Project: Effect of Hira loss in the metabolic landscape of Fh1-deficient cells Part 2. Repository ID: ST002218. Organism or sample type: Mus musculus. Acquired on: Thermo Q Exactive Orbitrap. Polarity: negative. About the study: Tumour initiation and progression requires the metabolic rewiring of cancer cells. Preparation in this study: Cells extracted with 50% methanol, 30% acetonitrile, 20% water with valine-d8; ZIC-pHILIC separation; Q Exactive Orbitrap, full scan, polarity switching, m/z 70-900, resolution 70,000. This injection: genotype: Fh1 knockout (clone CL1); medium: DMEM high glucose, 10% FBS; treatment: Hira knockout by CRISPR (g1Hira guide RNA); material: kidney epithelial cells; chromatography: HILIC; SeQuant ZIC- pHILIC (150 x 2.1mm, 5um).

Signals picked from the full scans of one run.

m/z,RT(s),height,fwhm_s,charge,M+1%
596.746,1085,4.0e5,5,-,-
662.718,1085,4.0e5,5,-,-
518.797,1085,3.8e5,8,-,-
800.631,1085,3.4e5,7,-,-
415.838,1085,3.3e5,7,-,-
394.840,1085,2.8e5,6,-,-
412.832,1085,2.7e5,6,-,-
594.773,1085,2.6e5,7,-,-
421.826,1085,2.4e5,5,-,-
694.727,1085,2.3e5,5,-,-
218.927,1085,1.6e5,9,-,-
273.896,1085,1.4e5,7,-,-
161.958,1086,1.1e6,14,-,-
610.721,1086,9.5e5,7,-,-
440.804,1086,9.0e5,6,1,38
654.711,1086,8.2e5,7,-,-
798.632,1086,7.6e5,7,-,-
344.863,1086,6.1e5,10,-,-
692.667,1086,5.4e5,9,-,-
288.875,1086,5.0e5,9,-,-
814.607,1086,4.9e5,8,-,-
428.806,1086,4.6e5,10,-,-
632.729,1086,4.4e5,7,-,-
501.773,1086,3.9e5,6,-,-
510.791,1086,3.8e5,11,-,-
391.819,1086,3.7e5,9,-,-
716.685,1086,3.6e5,6,-,-
678.692,1086,3.0e5,6,-,-
399.831,1086,3.0e5,6,-,-
776.650,1086,2.8e5,5,-,-
431.812,1086,2.8e5,5,-,-
328.868,1086,2.6e5,9,-,-
656.711,1086,2.4e5,6,-,-
738.694,1086,2.2e5,6,-,-
754.667,1086,2.1e5,6,-,-
524.786,1086,2.1e5,5,-,-
114.980,1086,2.1e5,15,-,-
116.963,1086,2.0e5,13,-,-
732.659,1086,1.9e5,5,-,-
300.873,1086,1.9e5,9,-,-
490.807,1086,1.8e5,10,-,-
264.876,1086,1.7e5,8,-,-
395.808,1086,1.6e5,5,-,-
572.791,1086,1.6e5,8,-,-
158.970,1086,1.5e5,13,-,-
122.033,1086,1.3e5,8,-,-
156.952,1088,1.3e6,15,-,-
140.940,1088,9.8e5,13,-,-
572.727,1088,6.3e5,7,-,-
406.825,1088,4.9e5,9,-,-
670.686,1088,4.9e5,9,-,-
506.755,1088,4.8e5,9,-,-
360.837,1088,4.7e5,9,-,-
648.703,1088,4.6e5,9,-,-
626.696,1088,4.1e5,7,-,-
196.906,1088,3.4e5,10,-,-
830.580,1088,3.4e5,8,-,-
366.869,1088,3.3e5,10,-,-
387.821,1088,3.3e5,6,-,-
497.783,1088,3.0e5,6,-,-
144.955,1088,2.8e5,6,-,-
694.665,1088,2.7e5,5,-,-
390.851,1088,2.4e5,8,-,-
318.864,1088,2.2e5,6,-,-
710.639,1088,2.1e5,5,-,-
402.847,1088,2.1e5,9,-,-
628.693,1088,2.0e5,5,-,-
816.605,1088,1.7e5,8,-,-
586.703,1089,1.3e6,9,-,-
564.721,1089,1.2e6,9,-,-
488.809,1089,7.3e5,10,-,-
238.898,1089,6.9e5,11,-,-
269.880,1089,6.9e5,9,-,-
520.731,1089,6.8e5,8,-,-
180.952,1089,6.8e5,13,-,-
504.783,1089,6.5e5,9,-,-
482.736,1089,6.1e5,9,-,-
97.984,1089,5.9e5,14,-,-
526.764,1089,5.9e5,9,-,-
244.931,1089,5.9e5,14,-,-
202.940,1089,4.9e5,10,-,-
422.798,1089,4.8e5,9,-,-
166.936,1089,4.7e5,13,-,-
444.780,1089,4.5e5,9,-,-
496.712,1089,4.4e5,9,-,-
708.642,1089,3.9e5,9,-,-
325.847,1089,3.1e5,8,-,-
222.903,1089,2.8e5,8,-,-
686.659,1089,2.8e5,9,-,-
604.739,1089,2.5e5,6,-,-
300.860,1089,2.3e5,10,-,-
544.737,1089,2.3e5,6,-,-
522.729,1089,2.3e5,6,-,-
626.721,1089,2.3e5,9,-,-
183.965,1089,2.3e5,16,-,-
304.850,1089,2.1e5,8,-,-
407.793,1089,2.0e5,6,-,-
702.633,1089,1.8e5,5,-,-
536.704,1089,1.8e5,8,-,-
180.938,1089,1.8e5,10,-,-
240.890,1089,1.7e5,14,-,-
174.918,1089,1.7e5,16,-,-
376.811,1089,1.6e5,8,-,-
203.908,1089,1.6e5,6,-,-
642.669,1089,1.6e5,8,-,-
410.813,1089,1.5e5,6,-,-
618.650,1089,1.5e5,5,-,-
344.842,1089,1.5e5,5,-,-
376.772,1089,1.5e5,5,-,-
172.926,1089,1.4e5,10,-,-
218.914,1089,1.4e5,10,-,-
134.926,1089,1.4e5,16,-,-
650.701,1089,1.2e5,6,-,-
362.796,1089,1.2e5,8,-,-
292.828,1090,1.1e6,10,-,-
216.916,1090,1.1e6,11,-,-
298.862,1090,1.0e6,10,-,-
360.798,1090,9.6e5,9,-,-
141.974,1090,8.9e5,16,-,-
119.002,1090,7.1e5,15,-,-
177.931,1090,6.7e5,10,-,-
414.766,1090,6.5e5,8,-,-
458.757,1090,6.0e5,9,-,-
338.816,1090,4.6e5,9,-,-
580.695,1090,4.5e5,8,-,-
602.677,1090,4.3e5,8,-,-
254.872,1090,4.3e5,10,-,-
566.719,1090,4.2e5,9,-,-
520.756,1090,4.2e5,8,-,-
436.774,1090,4.0e5,8,-,-
374.774,1090,3.8e5,9,-,-
456.778,1090,3.7e5,8,-,-
100.965,1090,3.3e5,14,-,-
542.739,1090,2.9e5,8,-,-
284.886,1090,2.7e5,13,-,-
506.781,1090,2.7e5,6,-,-
294.826,1090,2.6e5,10,-,-
416.764,1090,2.6e5,9,-,-
642.695,1090,2.3e5,6,-,-
196.926,1090,2.3e5,11,-,-
179.938,1090,2.2e5,11,-,-
224.884,1090,2.2e5,9,-,-
438.772,1090,2.2e5,6,-,-
460.755,1090,2.0e5,8,-,-
724.616,1090,2.0e5,5,-,-
664.678,1090,1.9e5,6,-,-
346.822,1090,1.7e5,8,-,-
242.895,1090,1.5e5,8,-,-
158.950,1090,1.4e5,9,-,-
112.962,1090,1.3e5,9,-,-
474.730,1090,1.3e5,4,-,-
301.828,1090,1.2e5,6,-,-
256.870,1090,1.1e5,6,-,-
137.996,1090,1.0e5,13,-,-
94.981,1091,6.6e5,13,-,-
156.914,1091,4.4e5,10,-,-
74.968,1091,3.8e5,13,-,-
398.818,1091,2.8e5,9,-,-
262.904,1091,1.8e5,10,-,-
582.693,1091,1.8e5,5,-,-
182.910,1091,1.6e5,8,-,-
240.858,1091,1.6e5,8,-,-
296.856,1091,1.0e5,9,-,-
726.677,1091,9.9e4,8,-,-
202.946,1094,1.1e5,8,-,-
123.981,1096,1.2e5,11,-,-
98.025,1104,7.0e5,10,-,-
660.719,1106,1.2e5,15,-,-
93.019,1106,1.2e5,67,-,-
424.830,1109,1.9e5,18,-,-
644.745,1110,1.3e5,24,-,-
578.774,1110,9.9e4,23,-,-
84.009,1112,4.8e5,8,-,-
85.030,1113,4.5e5,39,-,-
363.860,1113,1.4e5,17,-,-
416.842,1114,8.5e5,32,-,-
500.826,1115,1.0e5,23,-,-
85.030,1121,4.7e5,18,-,-
84.009,1121,4.6e5,19,-,-
400.868,1122,1.3e6,5,-,-
140.978,1122,7.5e5,5,-,-
206.950,1122,7.3e5,5,-,-
268.925,1122,5.3e5,5,-,-
440.861,1122,4.5e5,5,-,-
272.922,1122,4.5e5,5,-,-
312.915,1122,3.5e5,5,-,-
456.835,1122,3.1e5,26,-,-
143.916,1122,3.0e5,10,-,-
506.833,1122,2.8e5,5,-,-
522.807,1122,2.6e5,23,-,-
612.798,1122,2.5e5,5,-,-
96.988,1122,2.5e5,5,-,-
347.886,1122,2.3e5,5,-,-
355.873,1122,2.1e5,14,-,-
408.855,1122,2.1e5,18,-,-
628.771,1122,2.0e5,14,-,-
171.960,1122,1.9e5,5,-,-
367.882,1122,1.8e5,6,-,-
375.870,1122,1.7e5,5,-,-
204.971,1122,1.5e5,8,-,-
562.800,1122,1.5e5,17,-,-
546.825,1122,1.3e5,5,-,-
840.701,1122,1.3e5,6,-,-
277.925,1122,1.2e5,8,-,-
734.736,1122,1.2e5,8,-,-
270.943,1122,1.1e5,9,-,-
94.993,1126,6.1e5,36,-,-
73.030,1126,4.9e5,16,-,-
452.820,1127,1.0e5,39,-,-
87.009,1128,3.7e5,13,-,-
386.847,1128,1.1e5,37,-,-
98.025,1132,7.6e5,37,-,-
116.929,1132,6.7e5,26,-,-
194.906,1132,1.7e5,44,-,-
146.966,1132,1.2e5,30,-,-
80.965,1134,2.5e5,57,-,-
106.041,1135,1.4e5,5,-,-
94.981,1139,7.5e5,23,-,-
280.882,1139,1.1e5,56,-,-
346.855,1141,1.1e5,48,-,-
140.919,1141,1.1e5,38,-,-
73.030,1143,4.8e5,12,-,-
116.929,1143,4.4e5,22,-,-
370.873,1144,1.4e5,40,-,-
436.845,1144,9.9e4,40,-,-
264.908,1145,2.0e5,39,-,-
266.929,1145,1.5e5,32,-,-
330.881,1146,1.4e5,41,-,-
87.009,1148,3.8e5,21,-,-
89.025,1150,9.4e5,23,-,-
102.056,1152,2.7e5,73,-,-
80.965,1153,2.7e5,66,-,-
85.030,1155,4.5e5,22,-,-
78.959,1155,1.1e5,79,-,-
84.009,1163,4.4e5,12,-,-
416.842,1163,1.0e5,5,-,-
96.970,1166,1.3e6,139,-,-
85.030,1166,4.3e5,8,-,-
87.009,1166,3.8e5,9,-,-
73.030,1167,5.1e5,14,-,-
180.958,1167,1.3e5,128,-,-
158.944,1168,2.5e5,230,-,-
200.958,1168,1.6e5,129,-,-
102.064,1171,3.8e5,89,-,-
98.025,1174,7.3e5,31,-,-
106.041,1174,2.7e5,8,-,-
148.052,1174,9.9e4,8,-,-
87.009,1176,3.6e5,10,-,-
84.009,1178,4.2e5,31,-,-
118.952,1180,1.1e5,156,-,-
78.959,1183,1.0e5,8,-,-
87.009,1184,3.9e5,9,-,-
85.030,1186,4.5e5,10,-,-
90.971,1186,2.7e5,32,-,-
73.030,1190,5.0e5,37,-,-
87.009,1190,4.2e5,9,-,-
85.030,1197,4.3e5,8,-,-
116.929,1198,4.9e5,9,-,-
85.030,1203,4.4e5,28,-,-
78.959,1206,1.0e5,46,-,-
87.009,1208,4.0e5,18,-,-
222.915,1208,1.0e5,140,-,-
89.025,1210,9.6e5,56,-,-
115.040,1212,3.9e5,234,-,-
94.993,1215,1.1e6,58,-,-
100.986,1218,8.2e5,14,-,-
101.024,1218,4.0e5,90,-,-
94.993,1224,1.2e6,12,-,-
89.025,1225,9.3e5,14,-,-
156.949,1225,1.0e5,101,-,-
134.986,1227,1.0e5,123,-,-
100.986,1230,6.2e5,5,-,-
94.993,1231,1.1e6,5,-,-
96.970,1235,1.2e6,27,-,-
73.030,1235,4.7e5,4,-,-
94.993,1236,1.1e6,22,-,-
80.965,1236,2.8e5,73,-,-
118.051,1236,2.3e5,211,-,-
100.986,1239,8.0e5,9,-,-
120.972,1239,2.2e5,128,-,-
89.025,1240,9.7e5,26,-,-
85.030,1240,4.5e5,19,-,-
87.009,1240,4.5e5,19,-,-
191.020,1240,2.6e5,82,1,11
100.986,1243,6.4e5,5,-,-
90.971,1244,3.2e5,88,-,-
102.056,1244,3.1e5,146,-,-
114.952,1244,1.0e5,110,-,-
102.064,1245,3.9e5,17,-,-
109.041,1245,2.8e5,92,-,-
73.030,1248,4.8e5,26,-,-
114.020,1249,2.2e5,124,-,-
156.943,1249,1.6e5,117,-,-
172.970,1249,1.0e5,109,-,-
116.929,1253,3.3e5,130,-,-
100.986,1254,5.5e5,10,-,-
89.025,1257,9.8e5,8,-,-
94.993,1257,9.5e5,14,-,-
85.030,1258,4.4e5,6,-,-
106.041,1258,2.2e5,24,-,-
100.986,1259,5.1e5,8,-,-
83.025,1259,2.0e5,15,-,-
96.970,1265,1.1e6,100,-,-
85.030,1265,4.1e5,6,-,-
84.009,1270,4.2e5,82,-,-
235.121,1271,1.6e5,24,1,23
85.030,1272,4.1e5,6,-,-
89.025,1273,9.1e5,26,-,-
100.986,1273,5.2e5,12,-,-
142.051,1273,9.7e4,126,-,-
87.009,1279,4.0e5,13,-,-
73.030,1281,5.0e5,8,-,-
80.917,1283,2.0e5,59,-,-
98.025,1286,7.8e5,161,-,-
85.030,1286,4.6e5,9,-,-
102.064,1286,3.8e5,14,-,-
219.187,1286,1.0e5,223,-,-
84.009,1288,4.0e5,12,-,-
100.986,1293,4.8e5,8,-,-
85.030,1293,4.4e5,9,1,7
89.025,1294,8.2e5,14,-,-
94.993,1298,5.2e5,13,-,-
87.009,1299,4.1e5,13,-,-
84.009,1300,4.4e5,17,-,-
89.025,1304,8.0e5,9,-,-
100.986,1308,4.6e5,20,-,-
84.009,1311,4.6e5,9,-,-
106.041,1311,1.1e5,6,-,-
102.064,1316,4.0e5,13,-,-
89.025,1317,7.3e5,11,-,-
84.009,1318,4.4e5,11,1,4
73.030,1323,5.1e5,18,-,-
80.917,1323,1.9e5,32,-,-
89.025,1325,7.5e5,8,-,-
84.009,1330,4.6e5,6,-,-
73.030,1331,4.8e5,5,-,-
87.009,1332,4.0e5,13,-,-
84.009,1336,4.9e5,5,-,-
102.064,1336,3.9e5,13,-,-
89.025,1339,7.4e5,10,-,-
85.030,1341,4.7e5,40,-,-
87.009,1341,4.1e5,13,-,-
89.025,1343,7.4e5,19,-,-
73.030,1344,5.6e5,15,-,-
102.064,1345,4.2e5,10,-,-
84.009,1346,4.6e5,10,-,-
100.986,1349,4.5e5,6,-,-
429.184,1349,1.7e5,47,-,-
73.030,1350,5.3e5,6,-,-
87.009,1350,4.1e5,17,-,-
138.020,1351,7.4e5,54,-,-
102.065,1355,3.8e5,8,-,-
96.970,1357,8.5e5,10,-,-
73.030,1357,5.4e5,6,-,-
84.009,1360,4.9e5,8,-,-
106.041,1360,1.1e5,15,-,-
73.030,1364,5.3e5,5,-,-
89.025,1368,6.7e5,10,-,-
73.030,1369,5.2e5,8,-,-
87.045,1372,1.3e6,223,-,-
96.970,1372,7.3e5,10,-,-
138.020,1373,7.5e5,24,-,-
94.981,1374,7.5e5,56,-,-
100.986,1376,4.5e5,33,-,-
73.030,1377,5.2e5,6,-,-
96.970,1382,7.1e5,9,-,-
138.020,1383,7.9e5,10,-,-
106.041,1383,1.2e5,8,-,-
87.009,1385,4.1e5,23,-,-
73.030,1386,5.5e5,20,-,-
84.009,1386,4.7e5,14,-,-
102.064,1386,4.3e5,19,-,-
89.025,1387,7.4e5,11,-,-
118.051,1387,2.1e5,26,-,-
85.030,1391,4.9e5,56,-,-
87.009,1392,4.0e5,6,-,-
115.040,1396,3.8e5,31,-,-
89.025,1397,7.1e5,19,-,-
102.064,1397,4.4e5,11,-,-
87.009,1397,4.2e5,5,-,-
84.009,1399,4.6e5,14,-,-
106.041,1400,1.1e5,10,-,-
118.051,1401,2.3e5,55,-,-
102.064,1404,4.1e5,10,-,-
73.030,1405,5.5e5,20,-,-
94.981,1406,7.5e5,29,-,-
87.009,1406,3.9e5,18,-,-
84.009,1410,4.7e5,13,-,-
138.020,1413,7.4e5,23,-,-
89.025,1415,6.9e5,10,-,-
87.045,1418,1.3e6,54,-,-
138.020,1419,7.4e5,8,-,-
87.009,1420,4.0e5,20,-,-
85.030,1422,5.0e5,50,-,-
84.009,1423,4.7e5,10,-,-
100.986,1424,4.1e5,13,-,-
134.061,1426,2.4e5,270,-,-
138.020,1427,7.6e5,15,-,-
89.025,1427,6.8e5,13,-,-
96.970,1428,7.3e5,27,-,-
